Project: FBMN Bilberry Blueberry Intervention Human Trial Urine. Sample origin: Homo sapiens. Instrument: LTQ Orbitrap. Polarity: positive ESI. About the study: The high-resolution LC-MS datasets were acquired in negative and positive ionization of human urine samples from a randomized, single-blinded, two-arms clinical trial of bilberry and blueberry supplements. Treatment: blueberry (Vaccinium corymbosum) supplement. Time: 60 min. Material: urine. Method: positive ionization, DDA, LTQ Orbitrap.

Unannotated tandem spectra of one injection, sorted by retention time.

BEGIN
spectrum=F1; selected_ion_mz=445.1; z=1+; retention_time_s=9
pico 120.2 intens. 12
pico 193.7 intens. 10
pico 193.7 intens. 13
pico 193.8 intens. 13
pico 200.4 intens. 18
pico 262.8 intens. 13
pico 270.5 intens. 16
pico 283.7 intens. 23
pico 341.0 intens. 16
pico 341.1 intens. 41
pico 341.2 intens. 11
pico 343.3 intens. 17
pico 353.3 intens. 11
pico 429.1 intens. 100
END

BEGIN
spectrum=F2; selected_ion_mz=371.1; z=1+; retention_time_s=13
pico 92.8 intens. 17
pico 92.8 intens. 16
pico 120.2 intens. 16
pico 129.6 intens. 13
pico 193.5 intens. 17
pico 193.6 intens. 17
pico 200.4 intens. 17
pico 262.8 intens. 16
pico 270.5 intens. 17
pico 283.7 intens. 26
pico 341.1 intens. 36
pico 343.3 intens. 15
pico 353.3 intens. 12
pico 355.1 intens. 100
END

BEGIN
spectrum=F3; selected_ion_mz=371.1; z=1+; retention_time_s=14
pico 92.8 intens. 16
pico 92.8 intens. 17
pico 92.9 intens. 13
pico 129.6 intens. 14
pico 193.6 intens. 11
pico 193.6 intens. 16
pico 200.4 intens. 13
pico 262.8 intens. 13
pico 270.5 intens. 13
pico 283.7 intens. 21
pico 341.0 intens. 27
pico 343.3 intens. 16
pico 353.3 intens. 12
pico 355.1 intens. 100
END

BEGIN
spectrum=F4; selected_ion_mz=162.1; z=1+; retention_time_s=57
pico 60.1 intens. 53
pico 85.0 intens. 10
pico 102.1 intens. 25
pico 103.0 intens. 100
END

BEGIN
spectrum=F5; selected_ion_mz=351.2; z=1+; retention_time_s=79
pico 85.0 intens. 18
pico 130.1 intens. 9
pico 144.1 intens. 20
pico 171.1 intens. 100
pico 186.0 intens. 11
pico 203.0 intens. 11
pico 261.0 intens. 9
pico 264.1 intens. 33
pico 275.1 intens. 14
pico 283.7 intens. 10
pico 292.1 intens. 15
pico 307.0 intens. 58
pico 307.1 intens. 10
pico 341.0 intens. 14
END

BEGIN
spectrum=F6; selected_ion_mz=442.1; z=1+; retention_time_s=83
pico 129.6 intens. 11
pico 193.6 intens. 15
pico 193.7 intens. 13
pico 199.6 intens. 10
pico 200.4 intens. 14
pico 207.7 intens. 10
pico 262.8 intens. 12
pico 270.5 intens. 10
pico 283.7 intens. 28
pico 285.1 intens. 100
pico 309.1 intens. 14
pico 341.0 intens. 39
pico 343.3 intens. 12
pico 353.3 intens. 11
END

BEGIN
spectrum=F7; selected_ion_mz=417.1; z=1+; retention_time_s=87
pico 121.1 intens. 10
pico 129.6 intens. 6
pico 129.6 intens. 8
pico 138.1 intens. 100
pico 193.6 intens. 7
pico 193.7 intens. 7
pico 193.8 intens. 6
pico 200.4 intens. 9
pico 262.8 intens. 7
pico 270.5 intens. 9
pico 283.7 intens. 15
pico 320.1 intens. 62
pico 341.1 intens. 24
pico 343.3 intens. 7
END

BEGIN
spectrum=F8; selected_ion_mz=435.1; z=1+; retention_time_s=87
pico 120.2 intens. 11
pico 129.7 intens. 13
pico 138.1 intens. 39
pico 193.5 intens. 10
pico 193.7 intens. 10
pico 193.7 intens. 10
pico 193.8 intens. 11
pico 200.4 intens. 12
pico 270.5 intens. 13
pico 275.2 intens. 14
pico 283.7 intens. 24
pico 341.1 intens. 30
pico 353.3 intens. 12
pico 355.1 intens. 100
END

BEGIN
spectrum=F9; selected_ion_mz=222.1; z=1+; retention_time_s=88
pico 54.2 intens. 12
pico 54.3 intens. 16
pico 54.3 intens. 9
pico 54.3 intens. 10
pico 54.3 intens. 9
pico 69.7 intens. 10
pico 69.7 intens. 8
pico 92.9 intens. 4
pico 95.0 intens. 4
pico 145.0 intens. 14
pico 205.1 intens. 100
END

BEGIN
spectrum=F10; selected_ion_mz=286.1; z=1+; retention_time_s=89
pico 69.7 intens. 4
pico 69.7 intens. 5
pico 69.7 intens. 5
pico 69.7 intens. 4
pico 125.0 intens. 8
pico 126.0 intens. 6
pico 177.1 intens. 30
pico 209.0 intens. 32
pico 210.0 intens. 100
pico 227.1 intens. 11
pico 228.1 intens. 31
pico 283.7 intens. 6
END

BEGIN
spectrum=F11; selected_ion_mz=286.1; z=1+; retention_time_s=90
pico 69.7 intens. 8
pico 69.7 intens. 6
pico 85.3 intens. 7
pico 92.8 intens. 6
pico 125.0 intens. 9
pico 126.0 intens. 5
pico 177.1 intens. 50
pico 193.7 intens. 4
pico 209.0 intens. 39
pico 210.0 intens. 100
pico 227.1 intens. 14
pico 228.1 intens. 34
pico 262.8 intens. 5
pico 283.7 intens. 9
END

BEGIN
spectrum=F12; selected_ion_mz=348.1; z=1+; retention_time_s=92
pico 85.3 intens. 10
pico 92.8 intens. 9
pico 92.8 intens. 10
pico 92.8 intens. 10
pico 123.0 intens. 36
pico 129.6 intens. 9
pico 151.0 intens. 50
pico 169.0 intens. 100
pico 180.1 intens. 13
pico 262.8 intens. 9
pico 270.5 intens. 11
pico 283.7 intens. 15
pico 341.0 intens. 16
pico 341.1 intens. 14
END

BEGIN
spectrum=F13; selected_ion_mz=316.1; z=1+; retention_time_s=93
pico 85.3 intens. 5
pico 92.8 intens. 7
pico 92.8 intens. 5
pico 92.8 intens. 7
pico 129.6 intens. 5
pico 193.5 intens. 6
pico 193.6 intens. 5
pico 193.6 intens. 5
pico 200.4 intens. 7
pico 203.0 intens. 100
pico 213.1 intens. 41
pico 262.8 intens. 6
pico 270.5 intens. 6
pico 283.7 intens. 12
END

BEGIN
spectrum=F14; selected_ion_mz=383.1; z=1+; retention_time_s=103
pico 120.2 intens. 9
pico 129.6 intens. 9
pico 129.6 intens. 11
pico 129.7 intens. 8
pico 193.6 intens. 11
pico 193.7 intens. 8
pico 193.7 intens. 10
pico 200.4 intens. 11
pico 251.1 intens. 100
pico 270.5 intens. 11
pico 283.7 intens. 18
pico 341.0 intens. 29
pico 343.3 intens. 10
pico 353.3 intens. 10
END

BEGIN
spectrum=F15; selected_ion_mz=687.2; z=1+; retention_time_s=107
pico 189.0 intens. 39
pico 355.1 intens. 100
pico 521.1 intens. 67
END

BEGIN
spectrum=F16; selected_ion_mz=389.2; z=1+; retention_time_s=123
pico 177.1 intens. 8
pico 193.5 intens. 8
pico 193.6 intens. 11
pico 193.7 intens. 7
pico 195.1 intens. 10
pico 200.4 intens. 10
pico 207.7 intens. 8
pico 213.1 intens. 100
pico 262.8 intens. 8
pico 270.2 intens. 11
pico 283.7 intens. 19
pico 341.0 intens. 28
pico 343.3 intens. 10
pico 353.0 intens. 8
END

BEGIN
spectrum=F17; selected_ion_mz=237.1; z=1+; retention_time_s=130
pico 69.7 intens. 10
pico 69.7 intens. 11
pico 69.7 intens. 10
pico 69.8 intens. 7
pico 85.3 intens. 8
pico 92.8 intens. 9
pico 129.6 intens. 7
pico 174.1 intens. 11
pico 191.1 intens. 7
pico 192.1 intens. 37
pico 193.6 intens. 7
pico 200.4 intens. 7
pico 202.1 intens. 49
pico 220.1 intens. 100
END

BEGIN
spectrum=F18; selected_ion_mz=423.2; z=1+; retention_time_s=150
pico 129.6 intens. 14
pico 129.7 intens. 15
pico 193.6 intens. 17
pico 193.8 intens. 13
pico 200.4 intens. 17
pico 207.7 intens. 12
pico 227.1 intens. 100
pico 258.1 intens. 17
pico 262.8 intens. 15
pico 270.2 intens. 13
pico 283.7 intens. 33
pico 341.0 intens. 44
pico 343.3 intens. 13
pico 352.9 intens. 14
END

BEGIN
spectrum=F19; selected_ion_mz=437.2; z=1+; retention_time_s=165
pico 120.1 intens. 7
pico 193.6 intens. 8
pico 193.7 intens. 8
pico 193.7 intens. 8
pico 193.8 intens. 7
pico 200.4 intens. 10
pico 207.6 intens. 7
pico 261.1 intens. 100
pico 262.8 intens. 8
pico 270.2 intens. 9
pico 283.7 intens. 16
pico 341.0 intens. 24
pico 343.3 intens. 8
pico 352.9 intens. 8
END

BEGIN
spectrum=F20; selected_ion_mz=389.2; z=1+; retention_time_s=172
pico 120.1 intens. 5
pico 129.6 intens. 6
pico 129.7 intens. 6
pico 193.7 intens. 6
pico 193.7 intens. 6
pico 193.8 intens. 10
pico 200.4 intens. 8
pico 213.1 intens. 100
pico 262.8 intens. 6
pico 270.2 intens. 8
pico 283.7 intens. 13
pico 341.0 intens. 21
pico 343.3 intens. 6
pico 352.9 intens. 6
END

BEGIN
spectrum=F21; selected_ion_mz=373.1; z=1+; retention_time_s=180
pico 92.8 intens. 5
pico 92.8 intens. 7
pico 92.8 intens. 7
pico 129.6 intens. 5
pico 193.6 intens. 8
pico 193.8 intens. 6
pico 197.1 intens. 14
pico 200.4 intens. 7
pico 283.7 intens. 11
pico 293.1 intens. 10
pico 341.1 intens. 19
pico 343.3 intens. 6
pico 355.1 intens. 100
pico 357.1 intens. 8
END

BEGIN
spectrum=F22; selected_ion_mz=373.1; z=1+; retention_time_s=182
pico 92.8 intens. 8
pico 92.8 intens. 8
pico 92.8 intens. 10
pico 92.9 intens. 8
pico 129.6 intens. 9
pico 197.1 intens. 13
pico 200.4 intens. 9
pico 270.2 intens. 8
pico 283.7 intens. 15
pico 341.1 intens. 24
pico 343.3 intens. 9
pico 352.9 intens. 9
pico 355.1 intens. 100
pico 357.1 intens. 12
END

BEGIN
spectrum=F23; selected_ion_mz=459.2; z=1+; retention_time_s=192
pico 193.5 intens. 13
pico 193.6 intens. 14
pico 194.0 intens. 14
pico 197.1 intens. 42
pico 200.4 intens. 14
pico 270.2 intens. 14
pico 283.1 intens. 33
pico 283.7 intens. 29
pico 326.1 intens. 100
pico 341.0 intens. 40
pico 343.3 intens. 16
pico 352.9 intens. 17
pico 409.3 intens. 14
pico 441.2 intens. 16
END

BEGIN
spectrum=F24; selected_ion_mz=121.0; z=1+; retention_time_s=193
pico 54.3 intens. 40
pico 54.3 intens. 33
pico 54.3 intens. 23
pico 65.0 intens. 22
pico 69.7 intens. 35
pico 69.7 intens. 25
pico 70.9 intens. 7
pico 85.3 intens. 25
pico 92.9 intens. 14
pico 93.0 intens. 55
pico 94.9 intens. 6
pico 111.0 intens. 100
pico 114.9 intens. 6
pico 121.0 intens. 49
END

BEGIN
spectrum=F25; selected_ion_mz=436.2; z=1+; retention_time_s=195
pico 129.6 intens. 15
pico 129.7 intens. 18
pico 193.5 intens. 13
pico 193.6 intens. 18
pico 193.6 intens. 17
pico 193.8 intens. 13
pico 200.4 intens. 17
pico 204.1 intens. 34
pico 233.1 intens. 100
pico 262.8 intens. 16
pico 270.2 intens. 16
pico 283.7 intens. 34
pico 341.0 intens. 50
pico 352.9 intens. 16
END

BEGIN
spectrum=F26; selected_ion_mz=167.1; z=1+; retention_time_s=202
pico 54.3 intens. 29
pico 54.3 intens. 43
pico 54.3 intens. 24
pico 54.3 intens. 40
pico 54.3 intens. 28
pico 54.3 intens. 26
pico 54.3 intens. 37
pico 54.3 intens. 23
pico 54.3 intens. 24
pico 69.7 intens. 23
pico 85.3 intens. 26
pico 110.0 intens. 29
pico 124.1 intens. 100
pico 125.1 intens. 40
END

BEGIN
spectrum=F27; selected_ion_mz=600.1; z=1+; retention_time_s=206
pico 193.6 intens. 12
pico 193.7 intens. 15
pico 193.8 intens. 14
pico 200.4 intens. 16
pico 270.2 intens. 18
pico 283.7 intens. 24
pico 286.1 intens. 100
pico 341.0 intens. 39
pico 352.9 intens. 14
pico 409.3 intens. 15
pico 424.1 intens. 59
pico 467.2 intens. 21
pico 480.3 intens. 11
pico 571.6 intens. 26
END

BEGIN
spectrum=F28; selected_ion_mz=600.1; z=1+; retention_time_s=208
pico 193.6 intens. 15
pico 193.7 intens. 18
pico 200.4 intens. 21
pico 207.7 intens. 14
pico 283.7 intens. 33
pico 286.1 intens. 100
pico 341.0 intens. 13
pico 341.0 intens. 42
pico 343.3 intens. 15
pico 406.1 intens. 13
pico 424.1 intens. 62
pico 467.2 intens. 25
pico 474.9 intens. 14
pico 571.7 intens. 13
END

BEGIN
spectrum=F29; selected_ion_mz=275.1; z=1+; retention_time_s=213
pico 69.7 intens. 14
pico 69.7 intens. 14
pico 69.7 intens. 12
pico 69.7 intens. 12
pico 69.7 intens. 12
pico 92.8 intens. 12
pico 121.0 intens. 14
pico 196.1 intens. 43
pico 212.1 intens. 32
pico 213.1 intens. 12
pico 229.1 intens. 25
pico 230.1 intens. 100
pico 258.1 intens. 31
pico 259.1 intens. 39
END

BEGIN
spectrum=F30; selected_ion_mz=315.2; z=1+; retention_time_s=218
pico 85.3 intens. 14
pico 92.8 intens. 10
pico 92.8 intens. 7
pico 92.9 intens. 8
pico 120.1 intens. 7
pico 129.6 intens. 7
pico 154.1 intens. 100
pico 162.1 intens. 30
pico 172.1 intens. 100
pico 193.6 intens. 8
pico 200.4 intens. 7
pico 256.1 intens. 50
pico 262.8 intens. 7
pico 283.7 intens. 15
END
